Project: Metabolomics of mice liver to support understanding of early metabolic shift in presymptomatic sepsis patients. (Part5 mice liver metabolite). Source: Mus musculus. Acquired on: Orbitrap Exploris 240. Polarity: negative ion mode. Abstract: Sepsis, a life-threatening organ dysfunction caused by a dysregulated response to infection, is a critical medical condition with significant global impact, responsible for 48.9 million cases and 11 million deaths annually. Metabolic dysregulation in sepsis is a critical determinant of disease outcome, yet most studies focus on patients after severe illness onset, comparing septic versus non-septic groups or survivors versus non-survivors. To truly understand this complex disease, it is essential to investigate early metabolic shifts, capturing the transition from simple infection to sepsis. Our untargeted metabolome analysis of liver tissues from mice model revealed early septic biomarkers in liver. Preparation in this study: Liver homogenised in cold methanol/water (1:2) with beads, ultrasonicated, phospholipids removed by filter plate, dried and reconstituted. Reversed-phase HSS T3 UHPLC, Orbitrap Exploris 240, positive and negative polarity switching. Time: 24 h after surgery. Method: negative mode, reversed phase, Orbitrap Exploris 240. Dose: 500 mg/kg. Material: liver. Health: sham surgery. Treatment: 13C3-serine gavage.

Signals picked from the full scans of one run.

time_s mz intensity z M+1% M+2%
72 89.024 9.8e5 - - -
72 74.025 3.1e5 - - -
73 165.040 6.2e6 1 7 1
73 245.043 3.4e6 1 8 2
73 302.101 2.2e6 1 10 3
73 219.062 1.1e6 - - -
73 242.080 9.9e5 1 9 -
73 175.072 7.2e5 - - -
73 189.052 4.8e5 - - -
73 173.104 4.4e5 - - -
73 202.084 3.2e5 - - -
73 298.115 2.9e5 - - -
73 146.046 1.6e7 1 6 1
73 179.056 6.5e6 1 14 6
73 89.024 3.2e6 1 7 4
73 225.062 1.3e6 1 17 5
73 353.089 1.3e6 1 24 -
73 128.035 1.2e6 - - -
73 119.035 1.1e6 1 10 -
73 383.100 1.1e6 1 20 -
73 71.014 1.1e6 1 6 -
73 101.024 9.4e5 1 10 -
73 113.024 7.8e5 1 14 6
73 151.077 7.8e5 - - -
73 102.056 5.9e5 - - -
73 319.984 5.1e5 1 25 -
73 152.996 5.0e5 - - -
73 352.093 3.4e5 - - -
74 367.105 4.5e6 1 28 14
74 366.109 1.2e6 - - -
74 205.083 8.3e5 - - -
74 161.046 7.1e5 1 12 8
74 232.094 6.5e5 1 8 -
74 218.043 5.3e5 1 20 36
74 547.169 4.8e5 1 39 -
74 370.115 4.5e5 1 31 18
74 143.035 4.5e5 1 13 -
74 215.033 1.2e7 1 14 32
74 94.981 1.2e6 - - -
74 132.868 1.1e6 - - -
75 303.921 1.0e6 1 13 60
75 139.985 4.3e5 - - -
76 112.986 4.1e6 1 2 -
76 68.996 9.9e5 - - -
76 293.049 8.2e5 1 17 6
77 155.874 1.0e6 - - -
77 157.872 7.1e5 - - -
77 203.068 3.9e5 - - -
78 267.945 4.2e5 - - -
78 125.873 3.4e5 - - -
78 102.949 3.0e5 - - -
79 160.842 8.8e5 1 2 102
79 275.908 5.9e5 - - -
79 215.869 4.0e5 - - -
79 197.808 3.2e5 - - -
79 237.934 3.1e5 - - -
79 164.836 3.0e5 - - -
80 256.060 3.3e6 1 12 32
80 334.076 1.5e6 1 15 -
80 406.112 1.1e6 1 18 6
80 283.079 4.8e5 1 9 -
81 273.911 1.1e6 - - -
81 309.887 1.0e6 - - -
81 311.884 6.5e5 - - -
81 185.022 6.3e6 1 6 1
81 68.996 1.6e6 1 1 -
81 110.985 3.0e5 - - -
82 157.037 1.9e6 1 5 -
82 189.957 4.1e5 - - -
83 68.996 1.7e6 1 1 -
83 191.073 1.1e6 1 10 -
83 189.088 7.0e5 - - -
83 206.104 4.0e5 - - -
83 215.160 3.7e5 1 8 -
84 178.978 8.7e5 - - -
84 179.928 3.4e5 - - -
85 215.905 5.1e5 1 6 68
86 215.869 9.7e5 - - -
86 125.873 8.4e5 - - -
86 217.866 6.6e5 - - -
86 127.870 5.5e5 - - -
86 205.840 4.2e5 - - -
86 207.837 3.9e5 - - -
87 159.077 3.7e5 - - -
88 231.932 2.4e6 - - -
88 187.942 2.0e6 - - -
88 160.062 1.8e6 1 7 -
88 256.059 1.2e6 1 13 32
88 334.076 1.1e6 1 14 -
88 328.037 4.4e5 - - -
90 273.910 4.1e5 - - -
90 237.934 3.0e5 - - -
90 125.873 1.1e6 - - -
90 344.947 4.6e5 1 13 60
90 354.976 3.0e5 1 15 29
91 225.897 1.4e6 - - -
91 215.869 1.3e6 1 1 65
91 135.902 1.0e6 - - -
91 127.870 7.1e5 - - -
91 207.837 4.9e5 - - -
